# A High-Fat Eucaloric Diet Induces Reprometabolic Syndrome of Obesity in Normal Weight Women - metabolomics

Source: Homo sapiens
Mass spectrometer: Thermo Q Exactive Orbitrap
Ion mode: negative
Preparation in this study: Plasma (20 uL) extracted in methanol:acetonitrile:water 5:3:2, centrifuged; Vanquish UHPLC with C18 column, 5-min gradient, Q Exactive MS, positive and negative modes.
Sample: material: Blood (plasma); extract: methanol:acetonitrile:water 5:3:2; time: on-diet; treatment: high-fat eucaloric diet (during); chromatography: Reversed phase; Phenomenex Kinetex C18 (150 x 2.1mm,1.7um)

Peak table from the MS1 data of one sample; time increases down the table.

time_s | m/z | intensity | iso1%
183 | 613.330 | 6.9e4 | -
183 | 677.450 | 6.8e4 | -
183 | 535.353 | 6.7e4 | -
183 | 593.374 | 3.6e5 | -
183 | 474.389 | 7.0e4 | -
184 | 779.572 | 1.9e5 | -
184 | 671.351 | 1.7e5 | -
184 | 535.408 | 1.3e5 | -
184 | 688.582 | 1.1e5 | -
184 | 521.389 | 8.9e4 | -
184 | 392.320 | 7.8e4 | -
184 | 722.514 | 7.2e4 | -
184 | 820.606 | 6.8e4 | -
184 | 277.184 | 8.4e4 | -
184 | 171.138 | 7.4e4 | -
184 | 127.014 | 6.8e4 | -
184 | 612.386 | 2.1e5 | 36
184 | 375.269 | 1.0e5 | -
184 | 267.233 | 8.3e4 | -
184 | 189.041 | 6.9e4 | -
184 | 786.673 | 6.5e4 | -
184 | 599.369 | 5.7e4 | -
185 | 534.354 | 2.5e5 | -
185 | 672.353 | 9.3e4 | -
185 | 248.080 | 9.1e4 | -
185 | 351.203 | 8.2e4 | -
185 | 137.054 | 7.6e4 | -
185 | 284.127 | 7.4e4 | -
185 | 465.307 | 6.3e4 | -
185 | 853.579 | 5.7e4 | -
185 | 194.905 | 4.7e4 | -
185 | 479.375 | 7.2e4 | -
185 | 207.105 | 6.2e4 | -
185 | 112.014 | 7.0e4 | -
186 | 137.939 | 9.7e4 | -
186 | 703.598 | 6.9e4 | -
186 | 102.008 | 1.1e5 | -
186 | 137.082 | 8.3e4 | -
186 | 162.086 | 7.8e4 | -
186 | 176.065 | 5.3e4 | -
186 | 185.066 | 5.3e4 | -
186 | 231.088 | 5.6e4 | -
187 | 535.352 | 7.6e4 | -
187 | 133.014 | 6.8e4 | -
187 | 780.574 | 9.5e4 | -
187 | 146.965 | 8.2e4 | -
187 | 186.067 | 6.1e4 | -
188 | 389.283 | 2.2e5 | -
188 | 594.376 | 2.1e5 | -
188 | 362.286 | 1.9e5 | -
188 | 451.325 | 1.6e5 | -
188 | 599.545 | 1.6e5 | -
188 | 778.573 | 1.1e5 | -
188 | 785.670 | 1.1e5 | -
188 | 828.571 | 1.0e5 | -
188 | 474.388 | 1.0e5 | -
188 | 116.936 | 8.4e4 | -
188 | 819.595 | 8.4e4 | -
188 | 671.297 | 7.9e4 | -
188 | 765.556 | 7.8e4 | -
188 | 121.998 | 6.7e4 | -
188 | 217.854 | 6.3e4 | -
188 | 263.105 | 1.4e5 | -
188 | 307.143 | 1.3e5 | -
188 | 265.121 | 1.1e5 | -
188 | 292.132 | 1.1e5 | -
188 | 296.127 | 1.0e5 | -
188 | 230.068 | 1.0e5 | -
188 | 245.116 | 9.8e4 | -
188 | 253.104 | 9.1e4 | -
188 | 317.127 | 9.0e4 | -
188 | 294.111 | 8.9e4 | -
188 | 160.087 | 8.9e4 | -
188 | 284.127 | 8.3e4 | -
188 | 207.088 | 7.6e4 | -
188 | 309.122 | 7.4e4 | -
188 | 139.061 | 6.9e4 | -
188 | 175.025 | 6.4e4 | -
188 | 112.039 | 6.2e4 | -
188 | 213.097 | 5.9e4 | -
188 | 862.554 | 5.6e4 | -
189 | 657.336 | 1.2e5 | -
189 | 389.331 | 9.8e4 | -
189 | 101.034 | 7.6e4 | -
189 | 163.025 | 7.4e4 | -
189 | 309.174 | 6.9e4 | -
189 | 116.034 | 6.8e4 | -
189 | 258.100 | 5.9e4 | -
189 | 329.270 | 4.7e4 | -
189 | 151.061 | 1.8e5 | -
189 | 192.088 | 7.5e4 | -
190 | 551.363 | 1.6e5 | -
190 | 279.233 | 5.5e4 | -
190 | 174.933 | 5.0e4 | -
190 | 778.562 | 1.1e5 | -
190 | 117.931 | 1.0e5 | -
190 | 116.893 | 9.8e4 | -
190 | 116.934 | 8.8e4 | -
190 | 201.906 | 6.9e4 | -
190 | 143.107 | 5.1e4 | -
191 | 669.299 | 5.0e4 | -
191 | 137.071 | 8.3e4 | -
191 | 137.082 | 6.3e4 | -
191 | 141.066 | 5.6e4 | -
191 | 119.035 | 3.8e5 | -
191 | 117.931 | 8.9e4 | -
191 | 171.138 | 6.0e4 | -
192 | 71.012 | 8.8e4 | -
192 | 171.102 | 4.7e4 | -
192 | 535.351 | 6.0e4 | -
192 | 159.050 | 5.4e4 | -
193 | 417.323 | 1.4e5 | -
193 | 149.035 | 5.4e4 | -
193 | 108.046 | 8.9e4 | -
193 | 140.024 | 5.9e4 | -
193 | 96.044 | 4.1e4 | -
194 | 126.066 | 6.6e4 | -
194 | 153.030 | 5.2e4 | -
194 | 169.061 | 5.1e4 | -
194 | 131.009 | 1.8e5 | -
194 | 167.020 | 1.5e5 | -
194 | 295.264 | 1.0e5 | -
194 | 83.026 | 8.8e4 | -
194 | 76.986 | 7.3e4 | -
194 | 96.019 | 6.9e4 | -
194 | 80.000 | 6.3e4 | -
194 | 139.014 | 6.0e4 | -
194 | 298.157 | 5.9e4 | -
194 | 151.025 | 5.4e4 | -
194 | 216.052 | 5.1e4 | -
196 | 238.093 | 6.8e4 | -
196 | 101.034 | 6.2e4 | -
196 | 521.389 | 5.0e4 | -
196 | 163.098 | 6.6e4 | -
197 | 212.069 | 1.3e5 | -
197 | 147.075 | 7.1e4 | -
197 | 185.066 | 9.7e4 | -
197 | 160.087 | 6.2e4 | -
197 | 263.105 | 9.8e4 | -
197 | 303.112 | 9.6e4 | -
197 | 238.110 | 8.3e4 | -
197 | 700.529 | 6.5e4 | -
197 | 273.111 | 6.5e4 | -
197 | 130.027 | 6.0e4 | -
197 | 232.120 | 5.7e4 | -
197 | 295.143 | 5.7e4 | -
197 | 213.053 | 5.4e4 | -
198 | 185.027 | 8.7e4 | -
198 | 885.551 | 3.1e5 | -
198 | 257.116 | 1.5e5 | -
198 | 701.541 | 1.4e5 | -
198 | 778.575 | 1.1e5 | -
198 | 617.483 | 9.1e4 | -
198 | 317.127 | 9.0e4 | -
198 | 867.596 | 8.1e4 | -
198 | 139.061 | 8.1e4 | -
198 | 509.362 | 7.8e4 | -
198 | 298.156 | 7.8e4 | -
198 | 256.846 | 7.6e4 | -
198 | 780.575 | 7.4e4 | -
198 | 280.095 | 7.4e4 | -
198 | 248.080 | 7.0e4 | -
198 | 114.948 | 6.7e4 | -
198 | 176.065 | 5.9e4 | -
199 | 201.906 | 6.5e4 | -
199 | 116.962 | 6.9e4 | -
200 | 583.257 | 2.6e5 | 27
200 | 162.086 | 7.9e4 | -
201 | 117.044 | 1.8e5 | -
201 | 145.059 | 9.9e4 | -
201 | 294.111 | 8.3e4 | -
201 | 147.075 | 7.2e4 | -
201 | 266.116 | 3.4e5 | -
201 | 264.101 | 2.9e5 | -
201 | 254.116 | 2.3e5 | -
201 | 278.116 | 2.0e5 | -
201 | 255.100 | 2.0e5 | -
201 | 291.112 | 1.8e5 | -
201 | 162.030 | 1.5e5 | -
201 | 227.069 | 1.4e5 | -
201 | 235.074 | 1.2e5 | -
201 | 224.069 | 1.2e5 | -
201 | 270.111 | 1.1e5 | -
201 | 268.096 | 1.1e5 | -
201 | 154.040 | 1.0e5 | -
201 | 236.094 | 9.5e4 | -
201 | 201.097 | 9.1e4 | -
201 | 190.036 | 8.9e4 | -
201 | 309.122 | 8.7e4 | -
201 | 245.116 | 8.2e4 | -
201 | 306.122 | 8.0e4 | -
201 | 137.054 | 7.9e4 | -
201 | 160.087 | 7.7e4 | -
201 | 221.058 | 7.6e4 | -
201 | 183.042 | 7.4e4 | -
201 | 273.111 | 6.0e4 | -
202 | 191.057 | 3.7e5 | -
202 | 216.089 | 3.6e5 | -
202 | 164.046 | 3.5e5 | -
202 | 240.100 | 3.1e5 | -
